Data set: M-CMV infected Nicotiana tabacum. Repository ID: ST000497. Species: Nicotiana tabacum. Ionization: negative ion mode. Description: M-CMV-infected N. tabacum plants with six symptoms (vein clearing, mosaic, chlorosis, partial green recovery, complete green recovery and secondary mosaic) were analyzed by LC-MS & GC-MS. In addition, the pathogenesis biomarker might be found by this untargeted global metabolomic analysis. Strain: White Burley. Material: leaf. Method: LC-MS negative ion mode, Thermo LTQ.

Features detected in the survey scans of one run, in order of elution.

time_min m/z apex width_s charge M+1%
1.37 315.1 5.4e5 2 1 14
1.37 243.0 5.1e5 2 1 11
1.37 558.9 8.7e4 2 1 22
1.37 111.0 1.4e4 2 - -
1.37 304.9 1.4e4 2 - -
1.37 283.1 1.4e4 2 1 23
1.38 486.9 4.1e4 1 1 25
1.38 286.3 1.3e4 2 1 16
1.38 133.0 6.7e5 2 1 7
1.38 306.0 1.7e4 2 - -
1.38 377.0 1.7e4 2 1 18
1.38 279.1 1.4e4 2 - -
1.39 130.1 1.5e5 3 1 10
1.39 191.0 1.1e4 3 - -
1.42 163.0 1.3e4 2 - -
1.42 355.1 1.3e4 2 1 18
1.43 218.0 1.8e5 2 1 11
1.43 315.1 5.3e4 2 1 16
1.43 237.1 1.2e4 2 1 16
1.45 242.9 7.2e4 2 1 11
1.45 285.1 3.4e4 2 1 13
1.45 346.0 3.4e4 1 1 14
1.45 142.1 1.1e4 2 - -
1.47 166.0 1.1e4 2 - -
1.48 301.2 2.2e4 1 1 16
1.49 515.2 1.3e4 1 - -
1.50 285.1 1.2e5 1 1 15
1.50 141.9 3.3e4 1 - -
1.53 515.2 1.9e4 2 1 23
1.56 285.0 2.3e5 2 1 13
1.57 385.2 4.5e4 1 1 18
1.59 282.1 1.2e4 4 - -
1.60 299.1 3.6e5 2 1 13
1.60 598.9 6.4e4 2 1 25
1.60 134.0 3.8e5 2 1 9
1.60 197.1 1.0e4 2 1 19
1.61 293.2 2.1e4 2 1 12
1.62 260.9 1.9e4 2 1 13
1.62 353.0 1.5e4 2 1 23
1.63 232.1 3.4e4 2 1 13
1.64 331.1 7.7e4 2 1 14
1.67 293.1 3.6e4 2 1 16
1.68 473.3 1.0e4 2 1 22
1.72 136.0 2.6e4 3 - -
1.72 330.1 1.8e4 1 1 20
1.80 343.1 1.6e4 1 1 18
1.81 307.1 1.8e4 2 1 11
1.81 251.0 1.0e4 2 1 13
1.88 355.0 1.3e4 1 1 19
1.91 172.0 1.9e5 2 1 10
1.91 315.1 1.9e4 2 1 13
1.92 171.0 8.7e4 2 - -
1.92 170.1 6.2e4 2 - -
1.92 169.0 2.0e4 2 - -
1.94 164.0 4.1e5 2 1 12
1.96 337.1 1.2e5 2 1 17
1.96 398.8 1.9e4 3 - -
1.96 353.1 1.1e4 2 1 16
1.98 515.2 1.7e4 2 1 28
2.03 186.0 3.2e4 2 - -
2.16 367.2 5.3e4 2 1 18
2.16 208.1 1.4e6 2 1 13
2.16 417.1 2.3e5 2 1 27
2.16 625.9 5.0e4 2 1 41
2.16 648.5 1.5e4 2 1 55
2.16 439.3 1.3e4 2 1 29
2.17 207.1 1.0e5 2 - -
2.17 416.4 5.2e4 2 - -
2.17 415.4 1.4e4 2 - -
2.17 254.0 1.1e4 2 - -
2.19 412.1 1.4e4 2 1 31
2.20 203.1 5.0e5 2 1 12
2.20 406.9 5.2e4 1 1 22
2.24 247.1 1.5e4 2 1 13
2.30 337.1 4.4e4 2 1 17
2.34 279.1 1.1e4 3 1 19
2.34 307.2 1.0e4 2 1 16
2.41 371.1 2.9e4 2 1 17
2.42 299.1 2.3e4 2 1 18
2.44 337.2 1.1e5 2 1 18
2.46 421.1 4.6e4 2 1 21
2.48 514.9 1.2e4 1 1 27
2.51 351.3 2.5e4 2 - -
2.53 352.8 2.8e5 2 1 14
2.53 191.0 2.2e5 2 1 11
2.53 706.8 1.4e5 2 - -
2.54 706.4 6.0e4 5 - -
2.54 352.1 2.8e4 3 - -
2.57 367.1 2.3e4 2 1 19
2.58 126.1 3.1e4 2 - -
2.58 285.0 2.3e4 2 1 15
2.63 214.1 1.4e4 2 - -
2.63 263.1 1.1e4 2 1 20
2.64 371.1 1.1e5 2 1 17
2.66 354.8 6.0e4 2 1 14
2.66 191.0 4.9e4 2 1 11
2.66 311.0 1.8e4 2 1 24
2.69 431.2 9.8e4 2 1 22
2.69 319.1 2.3e4 2 1 18
2.72 261.2 3.3e4 1 1 14
2.74 481.2 1.3e4 6 1 24
2.75 319.1 1.6e4 1 1 20
2.76 387.2 1.3e4 2 1 18
2.76 92.4 1.1e4 15 - -
2.79 472.3 1.8e4 2 1 32
2.83 475.0 1.7e4 2 1 26
2.84 203.0 4.9e4 3 1 13
2.84 171.1 8.2e4 4 1 13
2.87 473.0 1.2e4 1 - -
2.88 498.9 1.2e4 2 1 16
2.92 686.3 7.8e4 2 1 40
2.93 396.9 1.1e5 2 1 35
2.93 398.9 7.6e4 2 1 23
2.94 198.1 1.7e6 2 1 11
2.94 200.0 5.3e5 2 1 10
2.94 401.0 3.3e4 2 1 15
2.94 419.1 1.2e4 2 1 21
2.94 620.2 1.0e4 2 1 49
2.94 467.9 4.7e4 2 1 37
2.94 470.0 1.7e4 2 1 28
2.94 216.2 1.4e4 2 1 15
2.95 269.1 8.4e4 2 1 15
2.96 702.3 5.3e4 1 1 35
2.98 681.1 6.1e4 2 1 30
2.98 427.0 1.1e4 2 1 24
2.99 499.2 1.1e4 3 1 26
3.00 593.3 1.1e4 2 1 30
3.03 716.3 2.5e4 2 1 40
3.04 227.1 2.1e4 2 1 16
3.05 215.1 1.4e5 2 1 11
3.05 188.9 4.3e4 2 1 12
3.05 190.9 2.9e4 2 1 11
3.09 686.4 6.5e4 2 1 36
3.09 716.4 2.6e4 2 1 41
3.09 385.3 1.9e4 2 1 23
3.10 702.3 3.8e4 2 1 33
3.10 445.1 1.4e4 3 1 20
3.14 387.2 1.9e4 2 1 20
3.14 430.9 1.8e4 3 - -
3.15 225.1 2.7e4 2 1 16
3.17 486.9 3.5e4 2 1 25
3.17 484.7 1.9e4 1 - -
3.18 242.0 4.8e5 2 1 10
3.18 244.0 4.2e5 2 1 11
3.18 488.8 1.8e4 3 - -
3.18 716.3 1.8e4 4 1 38
3.18 555.8 1.5e4 2 1 31
3.18 557.9 1.4e4 2 1 21
3.18 486.1 1.4e4 2 - -
3.22 229.1 1.0e4 2 1 16
3.24 698.4 5.6e4 2 1 35
3.25 535.2 3.6e4 3 1 27
3.26 413.2 1.6e4 2 1 25
3.28 423.2 1.4e4 2 1 25
3.36 821.3 4.3e4 2 1 42
3.38 417.3 2.2e4 2 1 22
3.43 92.3 1.2e4 11 - -
3.45 504.1 1.2e4 2 1 29
3.45 449.3 1.1e4 2 1 22
3.46 837.2 1.3e4 2 1 52
3.47 455.0 4.6e4 2 1 28
3.47 411.0 3.2e4 2 1 21
3.53 625.2 1.3e4 2 1 30
3.54 647.1 1.9e4 2 1 38
3.54 341.3 1.2e4 2 - -
3.55 299.2 2.6e4 2 1 19
3.59 169.1 1.6e4 2 - -
3.59 623.4 1.5e4 2 1 40
3.60 431.3 1.6e4 2 1 21
3.65 413.2 1.9e4 2 1 25
3.65 456.8 1.2e4 2 - -
3.66 431.3 3.2e4 2 1 23
3.66 341.3 1.1e4 2 1 22
3.66 821.4 4.4e5 2 1 43
3.66 843.3 1.4e4 2 1 44
3.68 598.1 1.1e4 3 1 29
3.71 481.2 7.5e4 3 1 26
3.71 542.7 2.2e4 2 1 14
3.71 449.2 1.2e4 3 1 24
3.73 463.2 1.2e4 2 1 27
3.75 341.2 5.3e4 2 1 21
3.75 381.3 1.4e4 2 1 19
3.76 221.1 1.0e4 2 1 20
3.77 253.2 2.0e4 2 1 18
3.79 461.3 2.0e4 2 1 25
3.80 415.3 1.8e4 2 1 28
3.82 325.3 1.1e6 2 1 18
3.82 162.2 1.4e5 2 1 4
3.82 819.3 1.5e4 2 1 56
3.82 650.6 1.1e4 4 - -
3.82 341.2 3.7e4 2 1 22
3.83 835.4 1.6e5 2 1 47
3.86 369.1 1.5e4 2 1 17
3.88 325.2 8.5e4 2 1 20
3.90 805.3 2.7e4 2 1 46
3.90 267.1 2.1e4 2 1 17
3.90 449.2 1.8e4 2 1 23
3.95 481.2 5.0e4 4 1 27
3.99 819.3 6.9e4 2 1 47
4.03 481.3 5.5e4 2 - -
